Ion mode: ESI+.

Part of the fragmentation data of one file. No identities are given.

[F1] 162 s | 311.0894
mz, relative abundance
311.0894, 100.0
265.1436, 99.4
272.0823, 47.0
266.1470, 16.3
280.0687, 5.9
273.0816, 3.4
281.0693, 2.6
306.1703, 2.5

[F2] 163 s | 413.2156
mz, relative abundance
413.2170, 100.0

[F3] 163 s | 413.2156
mz, relative abundance
413.2141, 100.0

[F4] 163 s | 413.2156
mz, relative abundance
413.2137, 100.0
92.0282, 21.3

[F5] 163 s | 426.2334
mz, relative abundance
301.9575, 100.0
240.9874, 99.2
176.0087, 98.0
256.9597, 63.9
319.0014, 53.8
273.9624, 35.2
219.9725, 22.4
219.0100, 21.1
204.0001, 18.8
177.0063, 18.2
191.9775, 16.2
223.9435, 15.5
247.0048, 15.2
282.0140, 11.0
221.0056, 10.3
242.9830, 9.8
302.9599, 9.1
236.9751, 8.9
275.9581, 8.7
303.9524, 8.1
255.9628, 7.5
320.9968, 7.3

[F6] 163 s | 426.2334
mz, relative abundance
97.0283, 100.0
69.0339, 93.6

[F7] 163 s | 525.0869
mz, relative abundance
525.0872, 100.0
501.1361, 33.3

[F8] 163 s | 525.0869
mz, relative abundance
316.0576, 100.0
301.0336, 18.8
492.0866, 17.0

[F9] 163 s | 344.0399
mz, relative abundance
79.0217, 100.0
317.0642, 6.1

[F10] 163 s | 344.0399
mz, relative abundance
79.0217, 100.0
92.0299, 12.4

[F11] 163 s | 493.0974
mz, relative abundance
493.0974, 100.0

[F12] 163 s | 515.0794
mz, relative abundance
339.0472, 100.0
515.0785, 99.1

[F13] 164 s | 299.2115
mz, relative abundance
299.2115, 100.0
295.2150, 3.1

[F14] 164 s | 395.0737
mz, relative abundance
356.0666, 100.0
395.0737, 49.9
375.2374, 27.9
357.0678, 10.9
246.1027, 9.5
376.2409, 6.3
213.1847, 5.4
285.1098, 4.8
219.1016, 3.9
358.0637, 3.1
177.1636, 2.7
338.0746, 2.4

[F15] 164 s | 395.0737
mz, relative abundance
326.0652, 100.0
356.0660, 58.2
287.0553, 43.9
85.0288, 42.8
361.0236, 41.1
317.0602, 27.8
71.0498, 21.9
253.0363, 18.5
379.0344, 17.9

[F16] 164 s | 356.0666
mz, relative abundance
356.0666, 100.0
246.1027, 9.5
213.1847, 5.4
285.1098, 4.8
177.1636, 2.7
338.0746, 2.4

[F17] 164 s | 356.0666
mz, relative abundance
326.0652, 100.0
287.0536, 45.0
71.0497, 35.2
85.0289, 27.3

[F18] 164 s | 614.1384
mz, relative abundance
595.1653, 100.0
596.1684, 29.5
356.0666, 17.7
395.0737, 8.8
597.1709, 7.3
614.1384, 6.8
375.2374, 4.9

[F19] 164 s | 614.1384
mz, relative abundance
287.0542, 100.0
361.0211, 53.5
85.0288, 52.2
614.1380, 46.5
379.0324, 22.7
219.0170, 18.8

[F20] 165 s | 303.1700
mz, relative abundance
303.1700, 100.0

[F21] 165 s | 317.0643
mz, relative abundance
317.0656, 100.0
302.0432, 68.5

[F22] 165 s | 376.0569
mz, relative abundance
376.0570, 100.0
344.0398, 89.0
345.0388, 14.5

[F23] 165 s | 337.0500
mz, relative abundance
79.0215, 100.0
85.0287, 63.9
92.0264, 60.4

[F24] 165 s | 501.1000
mz, relative abundance
501.0970, 100.0
339.0473, 27.3

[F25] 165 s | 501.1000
mz, relative abundance
501.1000, 100.0
92.0281, 95.8

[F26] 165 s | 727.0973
mz, relative abundance
595.1653, 100.0
596.1684, 29.5
356.0666, 17.7
617.1472, 10.4
395.0737, 8.8
597.1709, 7.3
614.1384, 6.8
375.2374, 4.9
727.0973, 3.7
618.1506, 2.8

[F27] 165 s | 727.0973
mz, relative abundance
358.9854, 100.0
503.0261, 92.3
376.9928, 64.6
649.0853, 50.6
436.9954, 32.1
400.9953, 20.6
234.9902, 16.8
375.9897, 15.2

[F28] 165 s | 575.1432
mz, relative abundance
575.1431, 100.0
482.2591, 5.6

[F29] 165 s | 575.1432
mz, relative abundance
147.0440, 100.0
463.1062, 51.9
85.0287, 30.8
472.1138, 30.7
361.0240, 30.3
92.0287, 17.2
287.0549, 13.9
119.0490, 11.4
379.0345, 10.6

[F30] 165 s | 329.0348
mz, relative abundance
329.0348, 100.0
290.0273, 14.6
291.0244, 6.0
